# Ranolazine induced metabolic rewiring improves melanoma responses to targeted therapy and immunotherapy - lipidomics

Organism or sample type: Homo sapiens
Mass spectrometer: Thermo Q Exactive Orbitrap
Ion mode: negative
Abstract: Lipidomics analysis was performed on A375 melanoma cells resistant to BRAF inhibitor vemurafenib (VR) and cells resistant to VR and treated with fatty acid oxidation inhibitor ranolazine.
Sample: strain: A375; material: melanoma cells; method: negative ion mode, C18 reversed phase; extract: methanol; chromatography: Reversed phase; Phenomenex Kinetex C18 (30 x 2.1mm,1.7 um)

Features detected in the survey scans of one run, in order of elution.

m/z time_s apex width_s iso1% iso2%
361.2429 122 9.0e3 5 - -
221.1545 123 2.9e4 5 - -
289.1660 123 1.2e4 6 - -
405.2134 123 1.2e4 14 - -
311.1868 123 9.7e3 7 - -
413.2550 123 9.4e3 9 - -
307.1952 123 9.0e4 4 16 -
626.3484 123 1.6e4 7 - -
197.9060 123 1.3e4 25 - -
477.2705 123 1.2e4 19 - -
367.2490 123 1.1e4 11 - -
445.2087 123 1.1e4 16 - -
381.2320 124 1.1e5 3 19 -
602.3470 124 7.1e4 5 32 -
403.2705 124 5.5e4 22 25 -
388.2532 124 4.8e4 3 38 -
450.2630 124 3.9e4 9 - -
198.9038 124 6.3e4 48 - -
409.2364 124 5.0e4 4 - -
144.0445 124 1.8e4 102 - -
156.0657 124 9.9e3 5 - -
425.2583 125 6.5e4 3 23 -
424.1779 125 2.0e4 3 - -
163.0756 125 9.9e3 8 - -
132.9223 125 8.1e3 3 - -
244.8972 125 1.3e5 48 - -
509.2889 125 6.5e4 4 24 -
321.2203 125 3.3e4 8 - -
469.2837 125 3.1e4 4 - -
247.8925 125 2.9e4 44 - -
513.3098 125 2.8e4 3 - -
540.3316 125 2.3e4 6 - -
557.3350 125 2.1e4 5 - -
201.8586 125 2.0e4 62 - -
415.2707 125 1.6e4 19 - -
613.0329 125 1.4e4 3 - -
449.3124 125 1.2e4 3 - -
433.2449 125 1.1e4 8 - -
127.0389 125 9.5e3 12 - -
182.0817 125 9.2e3 3 - -
633.3084 126 1.6e4 3 - -
343.2491 126 1.3e4 10 - -
401.3027 126 1.0e4 6 - -
285.0986 126 8.8e3 2 - -
172.0971 126 8.6e3 4 - -
501.2831 126 9.0e4 5 - -
249.1861 126 2.5e4 3 - -
517.2660 126 1.1e4 7 - -
159.9383 126 9.1e3 4 - -
585.3447 126 3.8e4 3 - -
1395.7511 126 2.8e4 4 267 -
303.2334 126 1.5e4 10 - -
401.2547 126 1.4e4 9 - -
312.2630 126 1.3e4 5 - -
373.0456 126 1.0e4 3 - -
524.2788 127 1.5e5 5 34 -
165.0401 127 1.2e5 4 - -
149.0086 127 8.9e4 4 - -
578.3470 127 7.3e4 8 35 -
435.2512 127 4.3e4 4 - -
166.0396 127 1.3e4 2 - -
450.3593 127 1.3e4 3 - -
281.1397 127 1.2e4 16 - -
152.0708 127 9.1e3 5 - -
524.3362 127 7.9e4 4 33 -
178.8582 127 1.4e4 36 - -
291.1968 127 1.3e4 2 - -
373.2965 127 1.2e4 4 - -
503.2867 127 1.2e4 15 - -
399.3119 127 1.1e4 5 - -
383.2446 127 1.0e4 4 - -
137.0233 127 9.9e3 5 - -
351.2219 128 4.9e4 3 - -
583.3294 128 2.3e4 2 - -
483.3696 128 1.3e4 9 - -
403.2343 128 1.2e4 3 - -
417.2864 128 3.7e4 10 - -
371.2806 128 3.0e4 14 - -
566.3470 128 2.9e4 11 - -
419.3022 128 1.1e4 3 - -
427.2338 128 1.0e4 7 - -
232.0615 128 9.6e3 3 - -
476.2786 129 5.6e4 7 24 -
551.2998 129 3.2e4 3 - -
365.2696 129 1.2e4 12 - -
259.9519 129 1.1e4 9 - -
429.2862 129 4.4e4 11 - -
628.3628 129 2.4e4 5 - -
321.2109 130 8.1e4 3 17 -
329.1973 130 1.7e4 24 - -
483.3331 130 1.1e4 6 - -
395.2474 130 3.8e4 4 - -
1222.1445 130 1.9e4 5 - -
422.2683 130 1.6e4 8 - -
1221.8932 130 1.4e4 2 - -
151.0755 130 1.2e4 72 - -
355.2129 130 1.1e4 11 - -
153.1024 130 1.0e4 5 - -
168.0658 130 9.7e3 4 - -
526.2941 130 1.2e5 5 31 -
355.0894 130 5.6e4 3 - -
549.3674 130 3.3e4 3 - -
141.0546 130 1.9e4 14 - -
441.3228 130 1.7e4 34 - -
231.1237 130 1.2e4 6 - -
152.0707 130 1.1e4 2 - -
164.0708 130 1.0e4 4 - -
439.2735 131 2.6e4 4 - -
353.2165 131 2.5e4 4 - -
455.3388 131 2.2e4 16 - -
464.2785 131 2.1e4 4 - -
483.2992 131 1.9e4 6 - -
169.0499 131 1.1e4 6 - -
333.1922 131 1.1e4 8 - -
174.8602 131 1.0e4 4 - -
313.2752 131 4.9e4 14 - -
457.3662 131 2.9e4 3 - -
379.2470 131 2.9e4 6 - -
179.6172 131 1.2e4 3 - -
372.1610 132 2.7e4 10 - -
571.3497 132 1.8e4 11 - -
483.3698 132 1.3e4 4 - -
209.1180 132 1.3e4 12 - -
449.2398 132 1.3e4 3 - -
449.3277 132 1.1e4 8 - -
480.3102 132 4.7e4 6 32 -
321.2437 132 2.2e4 13 - -
359.2445 133 6.7e4 3 - -
466.3307 133 5.2e4 4 48 -
305.1612 133 1.1e4 6 - -
383.3284 133 1.2e4 2 - -
557.2775 134 3.0e4 2 - -
390.2692 134 2.5e4 3 - -
450.2729 134 1.5e4 2 - -
197.9060 134 1.1e4 5 - -
182.9497 134 1.1e4 4 - -
525.3804 134 1.0e4 4 - -
637.3965 134 3.8e4 3 43 -
365.2373 134 1.5e4 3 - -
452.2789 134 1.7e5 3 26 -
345.2286 134 9.9e4 4 24 -
687.4124 134 4.4e4 3 44 -
750.4076 134 2.4e4 2 - -
309.2439 134 1.8e4 21 - -
183.0657 134 1.7e4 63 - -
409.2964 134 1.5e4 10 - -
429.2497 134 1.4e4 31 - -
259.9519 134 1.3e4 5 - -
297.1713 134 1.1e4 4 - -
399.0975 135 3.7e4 4 - -
621.3343 135 2.2e4 3 58 -
183.0041 135 1.5e4 77 - -
251.0599 135 1.3e4 2 - -
429.1081 135 1.7e4 4 - -
311.2958 135 1.2e4 12 - -
427.2340 135 1.1e4 3 - -
221.0818 135 9.4e3 4 - -
355.0895 136 4.7e4 5 - -
506.3250 136 3.2e4 4 - -
617.3129 136 2.4e4 3 - -
237.1496 136 1.1e4 4 - -
520.3861 136 1.8e4 3 - -
492.3465 137 1.4e5 6 35 -
251.2018 137 8.3e4 7 18 -
437.2673 137 3.5e4 3 - -
567.3779 137 2.3e4 2 - -
255.2463 137 2.0e4 8 - -
358.2396 137 1.9e4 2 - -
538.3520 137 1.2e5 4 32 -
299.2019 137 4.0e4 4 - -
418.3095 137 2.1e4 4 - -
313.2026 137 1.7e4 16 - -
427.3432 137 1.6e4 11 - -
630.3780 137 1.5e4 2 - -
373.2235 137 1.4e4 30 - -
401.1640 138 4.3e4 3 - -
480.3464 138 1.8e4 2 - -
314.2423 138 1.5e4 43 - -
487.2553 138 1.5e4 33 - -
423.3122 138 1.5e4 4 - -
483.4061 138 1.4e4 6 - -
464.3145 138 1.4e4 2 - -
503.2862 138 1.3e4 6 - -
347.2443 138 1.2e5 3 22 -
427.1602 138 7.5e4 3 23 -
129.0909 138 6.6e4 132 - -
337.2155 138 4.3e4 3 - -
426.1642 138 1.9e4 2 - -
333.1922 138 1.8e4 10 - -
541.3744 138 1.6e4 7 - -
431.1928 138 1.6e4 15 - -
329.1247 138 1.5e4 9 - -
415.3071 138 1.4e4 7 - -
481.3533 138 1.3e4 7 - -
413.1823 138 1.2e4 3 - -
337.2378 138 1.2e4 5 - -
528.3101 139 6.1e4 5 29 -
443.3019 139 4.8e4 10 - -
540.3682 139 2.3e4 2 - -
405.2136 139 1.6e4 11 - -
